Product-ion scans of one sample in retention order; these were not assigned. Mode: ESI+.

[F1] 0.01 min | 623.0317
(331.9547,12)
(393.9718,21)
(413.9775,13)
(415.9704,12)
(455.9878,19)
(475.9930,22)
(477.9897,41)
(540.0063,100)
(558.0170,38)
(623.0317,100)

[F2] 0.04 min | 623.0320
(393.9708,17)
(413.9774,12)
(415.9726,14)
(455.9858,18)
(475.9940,18)
(477.9896,39)
(540.0057,95)
(541.0078,9)
(558.0179,36)
(623.0321,100)

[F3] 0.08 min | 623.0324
(393.9710,18)
(413.9782,14)
(415.9713,14)
(455.9869,17)
(475.9944,21)
(477.9893,38)
(540.0065,98)
(541.0087,9)
(558.0171,34)
(623.0320,100)

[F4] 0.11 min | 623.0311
(393.9705,17)
(413.9770,11)
(415.9727,13)
(455.9878,17)
(475.9934,20)
(477.9895,33)
(540.0065,97)
(541.0087,11)
(558.0180,31)
(623.0326,100)

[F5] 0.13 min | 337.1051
(101.9493,48)
(119.9591,24)
(134.9546,8)
(137.9738,6)
(155.9805,17)
(179.9645,49)
(197.9750,78)
(198.9826,6)
(215.9844,100)
(257.9773,5)

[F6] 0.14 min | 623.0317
(393.9701,22)
(413.9774,14)
(415.9724,13)
(455.9879,21)
(475.9946,24)
(477.9886,39)
(540.0055,100)
(541.0081,11)
(558.0161,32)
(623.0314,98)

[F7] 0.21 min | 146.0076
(84.0815,100)
(90.9482,9)
(95.0103,8)
(115.9901,11)
(118.0641,9)
(123.9907,16)
(125.0088,7)
(130.0847,10)
(134.9209,30)
(137.0073,7)

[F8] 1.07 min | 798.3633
(268.1298,8)
(327.1312,9)
(357.1787,19)
(424.1831,10)
(442.1937,16)
(454.2295,100)
(455.2330,25)
(511.2495,25)
(612.2938,20)
(798.3619,73)

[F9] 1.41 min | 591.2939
(110.0713,30)
(185.0931,24)
(187.1087,21)
(223.1564,46)
(235.0932,33)
(251.1508,25)
(260.1236,24)
(332.1455,100)
(424.7190,21)
(591.2944,37)

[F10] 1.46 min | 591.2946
(110.0717,27)
(185.0927,22)
(223.1554,42)
(235.0929,18)
(251.1509,29)
(260.1249,15)
(332.1460,100)
(333.1501,17)
(424.7180,25)
(591.2953,46)

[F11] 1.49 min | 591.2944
(110.0717,27)
(185.0918,28)
(223.1559,52)
(235.0930,30)
(251.1510,31)
(332.1460,100)
(333.1488,19)
(379.2086,16)
(424.7192,28)
(591.2955,47)

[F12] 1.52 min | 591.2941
(110.0719,31)
(185.0922,27)
(223.1552,42)
(235.0922,26)
(251.1506,28)
(332.1459,100)
(333.1494,17)
(424.7181,28)
(425.2206,16)
(591.2952,43)

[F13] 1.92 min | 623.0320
(393.9695,17)
(413.9764,15)
(415.9719,13)
(455.9883,17)
(475.9922,19)
(477.9879,34)
(540.0062,87)
(541.0071,9)
(558.0156,36)
(623.0319,100)

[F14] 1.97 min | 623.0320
(393.9721,17)
(413.9771,12)
(415.9712,10)
(455.9866,16)
(475.9941,22)
(477.9894,32)
(540.0051,79)
(541.0072,10)
(558.0168,32)
(623.0314,100)

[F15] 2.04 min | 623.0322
(393.9708,15)
(413.9769,13)
(415.9729,11)
(455.9875,15)
(475.9943,23)
(477.9894,33)
(540.0059,100)
(541.0093,11)
(558.0167,35)
(623.0324,100)

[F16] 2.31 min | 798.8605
(143.1177,18)
(244.1296,100)
(272.1249,27)
(504.2459,71)
(551.7552,65)
(552.2568,35)
(559.3234,38)
(632.7820,26)
(713.8081,23)
(796.3846,18)

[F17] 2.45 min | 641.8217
(217.1186,41)
(269.1078,20)
(314.1718,100)
(315.1745,20)
(363.1776,13)
(380.1725,20)
(397.1657,17)
(485.2416,10)
(573.3145,9)
(641.8232,11)

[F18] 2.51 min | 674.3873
(147.0766,9)
(233.1289,14)
(244.1297,100)
(245.1326,13)
(261.1240,9)
(268.1664,6)
(407.1932,5)
(504.2461,22)
(505.2489,7)

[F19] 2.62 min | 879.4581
(155.0816,9)
(357.1776,13)
(454.2303,97)
(455.2336,23)
(511.2524,53)
(512.2550,13)
(523.2887,13)
(693.3576,7)
(721.3879,15)
(879.4579,100)

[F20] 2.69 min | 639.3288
(198.1242,8)
(226.1191,43)
(355.1623,25)
(357.1777,5)
(375.1885,6)
(455.2156,10)
(472.2411,100)
(473.2440,17)
(525.2671,7)

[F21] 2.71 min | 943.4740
(284.1248,38)
(369.2137,12)
(397.2086,42)
(496.2771,27)
(610.3208,16)
(625.3195,17)
(709.3874,14)
(730.3615,100)
(731.3647,34)
(943.4724,37)

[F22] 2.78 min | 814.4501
(211.1446,30)
(217.1187,41)
(244.1298,100)
(312.1927,89)
(318.1664,42)
(321.1819,25)
(440.2507,38)
(517.3022,27)
(528.3029,90)
(597.3253,52)

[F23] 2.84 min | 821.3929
(229.1551,15)
(245.1137,100)
(249.1240,19)
(279.1343,25)
(489.2349,45)
(490.2380,13)
(493.2448,17)
(523.2543,16)
(737.3522,13)
(767.3628,13)

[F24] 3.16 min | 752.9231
(215.1398,100)
(226.1194,16)
(340.1629,30)
(344.1829,42)
(453.2472,35)
(588.3043,22)
(635.3524,16)
(638.3511,25)
(653.3627,43)
(654.3655,17)

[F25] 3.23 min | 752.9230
(215.1395,100)
(226.1190,18)
(229.1551,28)
(316.1880,16)
(340.1620,21)
(344.1824,15)
(453.2460,29)
(638.3529,22)
(653.3615,34)
(654.3662,15)

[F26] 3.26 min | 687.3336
(70.0661,7)
(212.1041,15)
(217.0820,18)
(229.1553,100)
(230.1587,12)
(288.1199,9)
(440.2515,22)
(534.2205,15)
(647.3032,6)
(685.3687,31)

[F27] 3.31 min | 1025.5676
(455.2665,14)
(583.3242,40)
(584.3273,13)
(682.3950,20)
(781.4612,40)
(782.4664,17)
(827.4312,100)
(828.4333,46)
(829.4359,14)
(1025.5692,60)

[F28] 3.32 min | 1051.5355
(229.1554,16)
(371.1614,22)
(383.2302,100)
(384.2328,19)
(585.2720,14)
(615.2833,20)
(627.3513,54)
(628.3535,19)
(967.4955,12)
(997.5041,17)

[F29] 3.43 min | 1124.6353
(344.1815,12)
(455.2655,12)
(583.3254,39)
(584.3265,13)
(781.4606,52)
(782.4639,22)
(926.4980,100)
(927.5012,47)
(928.5044,16)
(1124.6346,54)

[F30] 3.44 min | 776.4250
(230.1133,18)
(245.1137,100)
(246.1169,11)
(296.1965,12)
(331.1621,13)
(455.2637,10)
(583.3229,31)
(584.3264,11)
(725.4204,24)
(726.4193,11)

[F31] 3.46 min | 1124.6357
(344.1820,11)
(455.2665,13)
(583.3259,44)
(584.3271,14)
(781.4603,53)
(782.4631,21)
(926.4995,100)
(927.4998,48)
(928.5026,16)
(1124.6357,50)

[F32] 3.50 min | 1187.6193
(245.1146,14)
(342.1837,14)
(373.1747,14)
(455.2675,23)
(583.3231,85)
(584.3263,27)
(827.4295,100)
(828.4321,43)
(829.4351,12)
(907.4922,15)

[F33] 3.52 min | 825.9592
(227.1030,27)
(230.1140,21)
(296.1974,16)
(344.1823,100)
(345.1849,19)
(583.3248,38)
(626.3515,18)
(707.4083,19)
(725.4192,46)
(726.4225,19)

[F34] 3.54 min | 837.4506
(229.1549,27)
(230.1143,53)
(244.1318,27)
(331.1626,44)
(344.1832,100)
(360.1938,24)
(583.3308,31)
(626.3524,22)
(707.4085,22)
(725.4178,47)

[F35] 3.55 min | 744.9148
(70.0656,13)
(169.1338,64)
(197.1288,17)
(229.1552,100)
(230.1582,16)
(338.1354,48)
(409.2094,49)
(437.2034,66)
(438.2074,18)
(550.2881,17)

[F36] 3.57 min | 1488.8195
(344.1889,4)
(366.1399,3)
(583.3203,3)
(638.3513,3)
(827.4337,7)
(828.4343,4)
(926.4968,7)
(927.4993,5)
(1032.6034,3)
(1488.8232,100)

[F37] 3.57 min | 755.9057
(70.0660,12)
(169.1331,14)
(197.1294,13)
(229.1554,45)
(263.1389,29)
(360.1922,100)
(361.1953,22)
(409.2095,12)
(437.2051,20)
(755.9070,71)

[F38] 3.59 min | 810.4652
(200.1399,5)
(263.1400,23)
(264.1410,4)
(360.1927,100)
(361.1954,19)
(638.3541,7)

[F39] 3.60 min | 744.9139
(169.1342,55)
(197.1284,19)
(229.1551,100)
(230.1560,16)
(245.1156,20)
(338.1349,42)
(409.2092,42)
(437.2040,58)
(438.2084,15)
(550.2892,19)

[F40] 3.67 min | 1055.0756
(245.1139,100)
(246.1178,11)
(344.1821,16)
(455.2646,12)
(583.3255,39)
(584.3271,17)
(827.4288,47)
(828.4360,22)
(941.0139,16)
(941.5127,12)

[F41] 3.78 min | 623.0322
(393.9724,17)
(413.9774,14)
(415.9720,14)
(455.9883,15)
(475.9945,20)
(477.9905,34)
(540.0062,87)
(541.0093,11)
(558.0157,34)
(623.0321,100)

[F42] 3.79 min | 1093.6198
(227.1038,15)
(245.1138,10)
(344.1827,100)
(345.1836,15)
(472.2375,9)
(583.3240,23)
(584.3254,9)
(926.5001,34)
(927.4999,16)
(928.5077,8)

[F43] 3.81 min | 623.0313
(393.9714,14)
(413.9763,12)
(415.9724,14)
(455.9875,17)
(475.9939,20)
(477.9894,39)
(540.0058,97)
(541.0070,12)
(558.0174,34)
(623.0327,100)

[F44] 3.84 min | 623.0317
(393.9703,21)
(413.9770,12)
(415.9724,15)
(455.9875,19)
(475.9945,21)
(477.9901,31)
(540.0068,100)
(541.0089,11)
(558.0166,36)
(623.0334,99)

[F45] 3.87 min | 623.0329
(393.9701,18)
(413.9778,12)
(415.9745,14)
(455.9880,19)
(475.9937,19)
(477.9903,41)
(540.0054,98)
(541.0087,10)
(558.0152,32)
(623.0320,100)

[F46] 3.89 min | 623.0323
(331.9532,10)
(393.9703,19)
(413.9767,12)
(415.9726,12)
(455.9868,18)
(475.9939,22)
(477.9887,38)
(540.0052,100)
(558.0177,29)
(623.0310,98)

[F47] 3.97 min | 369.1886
(110.0728,2)
(137.0592,2)
(145.0280,2)
(164.0502,2)
(306.0904,2)
(335.0852,2)
(352.0977,3)
(367.1196,10)
(367.1729,10)
(369.1884,100)

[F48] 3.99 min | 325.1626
(107.0848,2)
(110.0736,4)
(185.0725,13)
(186.9249,4)
(213.0589,2)
(323.1527,3)
(325.1622,100)

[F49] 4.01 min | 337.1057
(101.9504,29)
(110.0718,12)
(119.9606,19)
(137.9711,18)
(155.9789,10)
(179.9655,37)
(197.9749,64)
(199.0856,26)
(215.9841,100)
(337.1039,10)

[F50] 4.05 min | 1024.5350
(245.1131,58)
(295.1655,100)
(392.2187,74)
(455.2629,26)
(511.2919,47)
(539.2858,98)
(540.2903,36)
(583.3254,52)
(652.3735,76)
(653.3759,26)

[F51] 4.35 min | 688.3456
(116.0708,12)
(183.1496,71)
(211.1454,59)
(268.0710,27)
(326.2091,25)
(335.1506,100)
(336.1525,28)
(363.1436,60)
(364.1487,12)
(460.2021,16)

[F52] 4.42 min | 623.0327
(393.9711,17)
(413.9766,12)
(415.9721,11)
(455.9878,15)
(475.9949,18)
(477.9896,33)
(540.0061,89)
(541.0091,9)
(558.0175,33)
(623.0317,100)

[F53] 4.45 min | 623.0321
(331.9550,12)
(393.9705,20)
(415.9715,13)
(455.9879,14)
(475.9925,22)
(477.9893,34)
(540.0054,98)
(541.0060,12)
(558.0171,34)
(623.0318,100)

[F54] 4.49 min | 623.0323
(393.9698,19)
(413.9758,10)
(415.9727,11)
(455.9870,14)
(475.9925,19)
(477.9885,36)
(540.0057,90)
(541.0067,9)
(558.0156,33)
(623.0323,100)

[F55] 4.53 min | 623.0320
(393.9713,16)
(413.9764,13)
(415.9721,13)
(455.9862,17)
(475.9925,22)
(477.9890,36)
(540.0056,87)
(541.0077,10)
(558.0156,32)
(623.0325,100)

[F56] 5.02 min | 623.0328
(331.9550,10)
(393.9703,17)
(413.9759,14)
(415.9717,11)
(455.9877,16)
(475.9919,18)
(477.9892,37)
(540.0064,100)
(558.0154,33)
(623.0322,89)

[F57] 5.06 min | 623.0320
(331.9528,11)
(393.9714,18)
(413.9750,16)
(415.9723,14)
(455.9875,17)
(475.9937,20)
(477.9885,43)
(540.0062,95)
(558.0164,37)
(623.0320,100)

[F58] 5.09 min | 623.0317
(331.9552,10)
(393.9693,19)
(413.9779,14)
(415.9724,13)
(455.9878,17)
(475.9937,21)
(477.9900,38)
(540.0057,100)
(558.0162,35)
(623.0319,97)

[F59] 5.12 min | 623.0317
(393.9721,19)
(413.9757,14)
(415.9728,14)
(455.9879,20)
(475.9937,23)
(477.9890,42)
(540.0057,100)
(541.0074,11)
(558.0158,38)
(623.0312,97)

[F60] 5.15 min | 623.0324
(331.9538,11)
(393.9693,18)
(413.9772,14)
(415.9711,14)
(455.9866,15)
(475.9943,21)
(477.9887,36)
(540.0056,93)
(558.0171,36)
(623.0308,100)

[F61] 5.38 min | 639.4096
(107.9672,3)
(176.0656,3)
(472.2390,3)
(639.4076,100)

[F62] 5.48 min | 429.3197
(107.9673,2)
(176.0645,1)
(261.1310,1)
(324.3273,19)
(325.3305,2)
(427.2117,1)
(429.3194,100)

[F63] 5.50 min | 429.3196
(252.9699,3)
(324.3284,21)
(325.3288,7)
(429.3202,100)

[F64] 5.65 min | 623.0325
(393.9701,17)
(413.9780,14)
(415.9745,12)
(455.9872,19)
(475.9928,24)
(477.9894,36)
(540.0070,86)
(558.0169,31)
(620.4426,15)
(623.0330,100)

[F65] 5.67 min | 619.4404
(331.9543,12)
(393.9714,19)
(413.9785,14)
(415.9707,11)
(455.9884,18)
(475.9922,18)
(477.9883,40)
(540.0066,100)
(558.0155,38)
(619.4396,96)

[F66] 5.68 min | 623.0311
(393.9697,23)
(413.9764,17)
(455.9868,18)
(475.9938,21)
(477.9892,38)
(540.0063,98)
(558.0166,32)
(619.4413,17)
(620.4443,22)
(623.0316,100)

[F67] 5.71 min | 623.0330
(393.9705,21)
(413.9782,14)
(415.9723,13)
(455.9870,23)
(475.9937,26)
(477.9889,37)
(540.0060,96)
(541.0117,10)
(558.0147,35)
(623.0320,100)

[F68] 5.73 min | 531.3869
(107.9675,4)
(123.1152,1)
(307.1133,2)
(363.1724,10)
(364.1719,2)
(419.2362,2)
(529.2836,2)
(531.3868,100)

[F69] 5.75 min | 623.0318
(393.9701,20)
(413.9761,15)
(415.9728,13)
(455.9871,15)
(475.9938,16)
(477.9890,35)
(540.0050,96)
(541.0056,9)
(558.0170,40)
(623.0322,100)

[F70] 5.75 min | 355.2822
(113.0619,5)
(353.1561,10)
(355.2827,100)

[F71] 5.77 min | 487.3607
(107.9654,4)
(485.1148,10)
(487.3614,100)

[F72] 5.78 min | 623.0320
(393.9711,18)
(413.9783,13)
(415.9729,11)
(455.9894,12)
(475.9932,20)
(477.9896,32)
(540.0067,100)
(541.0081,11)
(558.0167,35)
(623.0317,98)

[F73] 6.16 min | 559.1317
(107.9670,4)
(176.0663,5)
(285.0063,4)
(287.0118,6)
(299.0602,4)
(301.0634,6)
(301.2123,4)
(357.0676,5)
(557.3022,4)
(559.1323,100)

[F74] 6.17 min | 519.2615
(107.9706,3)
(167.0540,5)
(176.0648,3)
(299.0604,7)
(301.0624,4)
(344.9800,3)
(444.3823,4)
(516.3951,10)
(517.4121,4)
(519.2612,100)

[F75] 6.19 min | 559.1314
(107.9675,17)
(176.0693,5)
(184.8875,6)
(225.0649,5)
(300.0587,7)
(301.0609,5)
(301.2070,16)
(357.0728,13)
(519.2489,5)
(559.1332,100)

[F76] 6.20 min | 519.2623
(107.9655,4)
(516.3974,16)
(517.3906,7)
(519.2624,100)

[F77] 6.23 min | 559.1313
(176.0664,21)
(559.1324,100)

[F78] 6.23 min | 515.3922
(107.9655,3)
(176.0654,3)
(184.8902,2)
(513.3523,2)
(515.3914,100)

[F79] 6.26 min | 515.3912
(176.0670,10)
(299.0588,6)
(515.3935,100)

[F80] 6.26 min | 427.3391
(196.9951,6)
(237.1179,5)
(427.3394,100)

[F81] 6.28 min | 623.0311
(331.9562,12)
(393.9727,18)
(413.9765,15)
(415.9717,14)
(455.9886,17)
(475.9929,22)
(477.9898,44)
(540.0060,100)
(558.0179,30)
(623.0324,95)

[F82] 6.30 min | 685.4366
(153.0895,5)
(519.2617,18)
(520.2747,10)
(622.0367,14)
(683.3391,6)
(685.4382,100)

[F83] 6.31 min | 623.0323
(393.9710,25)
(413.9781,22)
(415.9713,13)
(455.9884,17)
(475.9939,22)
(477.9880,34)
(540.0057,96)
(541.0095,10)
(558.0173,35)
(623.0322,100)

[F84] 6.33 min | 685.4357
(176.0665,5)
(230.1200,6)
(520.2664,6)
(622.0292,18)
(685.4387,100)

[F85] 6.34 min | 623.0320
(393.9707,21)
(413.9789,17)
(415.9738,14)
(455.9878,17)
(475.9944,25)
(477.9881,35)
(540.0057,97)
(541.0080,15)
(558.0165,41)
(623.0315,100)

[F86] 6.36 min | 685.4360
(107.9682,8)
(519.2600,9)
(622.0449,10)
(685.4370,100)

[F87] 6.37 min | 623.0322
(393.9711,18)
(413.9780,13)
(415.9735,15)
(455.9873,22)
(475.9934,25)
(477.9896,39)
(540.0058,93)
(541.0117,9)
(558.0157,32)
(623.0327,100)

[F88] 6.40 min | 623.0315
(393.9700,21)
(413.9769,13)
(415.9725,12)
(455.9880,16)
(475.9933,20)
(477.9874,37)
(540.0068,94)
(541.0079,11)
(558.0181,34)
(623.0315,100)

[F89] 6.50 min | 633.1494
(107.9678,7)
(176.0632,5)
(184.8904,6)
(223.0635,7)
(225.0375,7)
(287.0101,7)
(300.0585,5)
(357.0736,13)
(631.5193,5)
(633.1507,100)

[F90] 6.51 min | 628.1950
(223.0637,42)
(225.0425,35)
(285.0093,37)
(299.0606,50)
(355.0705,100)
(356.0693,46)
(357.0738,26)
(359.0288,17)
(371.1026,17)
(372.1065,14)

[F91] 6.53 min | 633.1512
(107.9668,8)
(223.0672,7)
(225.0465,5)
(285.0146,5)
(301.0665,5)
(355.0702,7)
(356.0714,7)
(357.0690,15)
(371.1068,5)
(633.1508,100)

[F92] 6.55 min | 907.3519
(124.0890,2)
(211.0921,1)
(247.1663,2)
(437.2210,1)
(769.2948,1)
(887.3807,1)
(907.3510,100)

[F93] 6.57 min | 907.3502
(124.0846,1)
(247.1658,1)
(886.3780,1)
(887.3647,1)
(907.3494,100)

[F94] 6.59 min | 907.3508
(886.3754,1)
(907.3497,100)

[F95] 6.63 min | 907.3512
(197.0770,2)
(247.1706,3)
(275.1656,2)
(311.1457,2)
(519.2616,3)
(888.4014,3)
(907.3480,100)

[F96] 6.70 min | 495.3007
(107.9662,4)
(184.8888,3)
(295.1557,3)
(413.2654,4)
(441.2165,4)
(495.3000,100)

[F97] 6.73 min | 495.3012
(184.8919,4)
(307.1118,3)
(385.1554,3)
(441.2221,4)
(442.2229,3)
(495.2990,100)

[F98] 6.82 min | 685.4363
(107.9661,2)
(184.8892,3)
(196.9910,2)
(284.8163,2)
(337.1794,2)
(355.0677,4)
(421.1242,2)
(519.2743,2)
(622.0237,2)
(685.4374,100)

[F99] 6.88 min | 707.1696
(223.0700,6)
(224.0647,6)
(284.8191,5)
(299.0667,8)
(301.0607,7)
(356.0732,10)
(357.0670,10)
(361.0324,10)
(551.3309,6)
(707.1691,100)

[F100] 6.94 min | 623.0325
(331.9527,9)
(393.9694,20)
(413.9755,15)
(415.9724,17)
(455.9894,19)
(475.9941,21)
(477.9903,43)
(540.0059,100)
(558.0158,36)
(623.0324,96)

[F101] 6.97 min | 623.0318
(351.9589,11)
(393.9702,15)
(413.9772,14)
(415.9733,16)
(455.9881,18)
(475.9940,17)
(477.9898,33)
(540.0038,100)
(558.0162,41)
(623.0327,98)

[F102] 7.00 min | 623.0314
(393.9725,22)
(413.9768,15)
(415.9714,13)
(455.9894,15)
(475.9942,20)
(477.9883,38)
(540.0052,94)
(541.0096,9)
(558.0150,34)
(623.0320,100)

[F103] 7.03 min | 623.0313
(393.9703,18)
(413.9792,12)
(415.9718,17)
(455.9883,23)
(475.9942,18)
(477.9902,31)
(540.0071,100)
(541.0115,11)
(558.0172,33)
(623.0312,100)

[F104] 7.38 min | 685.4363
(107.9632,1)
(685.4363,100)

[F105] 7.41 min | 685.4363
(184.8880,1)
(685.4360,100)

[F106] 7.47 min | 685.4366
(685.4368,100)

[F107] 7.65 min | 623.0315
(290.9233,10)
(331.9547,16)
(393.9739,17)
(415.9664,17)
(455.9894,21)
(475.9928,20)
(477.9874,35)
(540.0077,100)
(558.0159,29)
(623.0304,98)

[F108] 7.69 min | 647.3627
(107.9658,2)
(123.0418,2)
(196.9940,3)
(209.0785,1)
(337.1012,1)
(608.4291,4)
(609.4190,2)
(644.3604,1)
(645.4876,1)
(647.3647,100)

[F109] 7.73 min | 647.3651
(71.9830,2)
(107.9678,4)
(176.0666,3)
(196.9923,3)
(243.0616,2)
(269.8635,2)
(559.5106,2)
(608.4209,9)
(609.4277,4)
(647.3650,100)

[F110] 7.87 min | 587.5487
(107.9659,4)
(176.0652,3)
(184.8917,4)
(197.0840,4)
(318.9208,4)
(565.9083,3)
(579.9388,4)
(584.4962,3)
(585.4493,3)
(587.5491,100)

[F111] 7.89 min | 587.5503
(137.0610,4)
(176.0649,3)
(197.0787,3)
(300.9287,3)
(519.2658,4)
(580.9241,4)
(585.2906,3)
(585.4492,11)
(585.5323,5)
(587.5490,100)

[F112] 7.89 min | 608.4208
(104.9923,5)
(107.9681,11)
(123.0412,7)
(176.0675,8)
(209.0775,6)
(293.1427,5)
(295.1594,5)
(337.1042,5)
(520.2679,5)
(608.4201,100)

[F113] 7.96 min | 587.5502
(107.9669,6)
(137.0579,4)
(197.0831,4)
(251.1248,4)
(331.9322,3)
(563.9125,3)
(565.9084,5)
(579.9346,6)
(585.4478,7)
(587.5510,100)

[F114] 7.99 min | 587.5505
(176.0668,2)
(184.8924,3)
(196.9986,3)
(343.1713,3)
(520.2661,3)
(565.9161,4)
(579.9330,6)
(584.2775,3)
(585.4497,6)
(587.5464,100)

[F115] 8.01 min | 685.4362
(685.4360,100)

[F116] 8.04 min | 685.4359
(685.4367,100)

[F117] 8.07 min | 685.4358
(685.4359,100)

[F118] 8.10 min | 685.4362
(685.4366,100)

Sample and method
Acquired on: impact HD
Material: culture medium
Medium: diluted BHI
Extract: methanol-water (4:1)
Treatment: reference chemical compound mix
Setting: anaerobic
Run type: medium control
Time: 48 h
Title: Human Gut Bacteria Pilot Biotransformation 48h
